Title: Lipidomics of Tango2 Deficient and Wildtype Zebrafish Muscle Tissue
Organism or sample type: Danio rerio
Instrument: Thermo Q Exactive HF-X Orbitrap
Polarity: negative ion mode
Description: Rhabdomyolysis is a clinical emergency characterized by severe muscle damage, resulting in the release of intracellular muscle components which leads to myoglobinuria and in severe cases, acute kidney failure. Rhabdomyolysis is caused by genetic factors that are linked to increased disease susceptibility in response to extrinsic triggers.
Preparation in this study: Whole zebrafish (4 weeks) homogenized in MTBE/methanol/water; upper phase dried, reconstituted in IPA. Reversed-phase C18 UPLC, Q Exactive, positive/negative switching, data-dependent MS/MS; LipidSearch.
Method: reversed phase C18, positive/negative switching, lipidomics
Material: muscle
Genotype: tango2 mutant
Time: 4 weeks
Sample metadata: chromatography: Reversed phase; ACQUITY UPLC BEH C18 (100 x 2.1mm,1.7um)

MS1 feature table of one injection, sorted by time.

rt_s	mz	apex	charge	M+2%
785	870.7083	5.8e5	-	-
785	878.6863	3.3e5	-	-
785	228.9692	2.7e5	-	-
785	245.0795	2.7e5	-	-
785	742.5413	2.0e5	-	-
785	423.0074	1.9e5	-	-
785	308.9974	1.7e5	-	-
785	257.0032	1.5e5	-	-
787	353.2007	3.3e5	-	-
787	887.8475	2.8e5	-	-
787	837.0921	2.5e5	-	-
788	886.7399	1.6e6	-	-
788	716.6363	1.4e6	1	36
788	906.6739	1.4e6	1	41
788	933.6965	1.1e6	1	-
788	830.6671	1.1e6	1	-
788	968.7325	8.0e5	1	-
788	922.7129	6.6e5	-	-
788	984.6909	4.7e5	-	-
788	828.5784	2.1e5	-	-
789	880.7286	1.9e6	1	-
789	853.7209	1.6e6	-	-
789	926.7322	6.2e5	-	-
789	296.9969	2.3e5	-	-
789	539.0325	2.2e5	-	-
789	338.9882	2.2e5	-	-
789	581.5288	2.2e5	-	-
789	337.2062	2.0e5	-	-
791	913.7419	1.7e6	1	-
791	862.5234	3.6e5	-	-
791	408.9917	2.1e5	-	-
791	226.9713	1.9e5	-	-
791	343.0184	1.9e5	-	-
791	346.9936	1.8e5	-	-
792	803.7900	5.4e5	1	-
792	261.7754	3.0e5	-	-
792	209.8336	2.0e5	-	-
792	389.0047	2.0e5	-	-
792	447.0077	1.9e5	-	-
792	437.0038	1.8e5	-	-
792	435.0079	1.8e5	-	-
792	303.0063	1.6e5	-	-
792	407.0128	1.5e5	-	-
794	710.6248	1.2e6	-	-
794	773.7778	8.9e5	1	-
794	636.6329	8.8e5	1	-
794	736.6846	7.3e5	-	-
794	683.6416	5.7e5	-	-
794	854.6673	5.5e5	-	-
794	301.6891	3.9e5	-	-
794	381.0157	2.2e5	-	-
794	906.1918	2.1e5	-	-
794	540.0374	2.0e5	-	-
794	808.5140	1.8e5	-	-
794	350.9886	1.5e5	-	-
795	900.7151	8.3e5	1	-
795	1012.7791	4.5e5	-	-
795	861.6012	3.4e5	-	-
795	980.7758	3.3e5	-	-
795	242.9867	2.0e5	-	-
795	248.9960	2.0e5	-	-
795	529.0306	1.5e5	-	-
796	828.6553	8.8e5	1	-
796	864.7341	6.1e5	-	-
796	859.8530	4.3e5	-	-
796	1666.9646	3.4e5	-	-
796	214.9934	2.0e5	-	-
796	324.9907	2.0e5	-	-
796	413.0041	1.6e5	-	-
798	775.4949	8.1e5	-	-
798	711.6289	7.5e5	1	-
798	1441.9234	5.7e5	-	-
798	331.0006	2.4e5	-	-
798	436.0275	2.3e5	-	-
799	773.4975	1.5e6	-	-
799	218.8900	9.1e5	-	-
799	392.3909	5.9e5	-	-
799	678.6432	4.6e5	-	-
799	564.5813	2.3e5	-	-
799	493.0108	2.0e5	-	-
799	375.0059	1.3e5	-	-
800	838.7157	1.2e6	1	-
800	884.7239	9.4e5	-	-
800	710.6691	8.9e5	1	-
800	862.5823	8.0e5	-	-
800	821.6892	7.3e5	-	-
800	353.0033	2.0e5	-	-
802	930.7203	1.5e6	1	28
802	904.7066	8.8e5	1	-
802	591.6103	7.8e5	-	-
802	868.7294	6.5e5	-	-
802	857.8368	4.1e5	1	-
802	283.0006	2.4e5	-	-
802	465.0168	1.8e5	-	-
802	537.0177	1.7e5	-	-
803	1491.9373	6.9e5	1	-
803	734.6687	6.4e5	-	-
803	870.6974	5.5e5	1	-
803	875.8451	5.0e5	-	-
803	688.6633	4.8e5	-	-
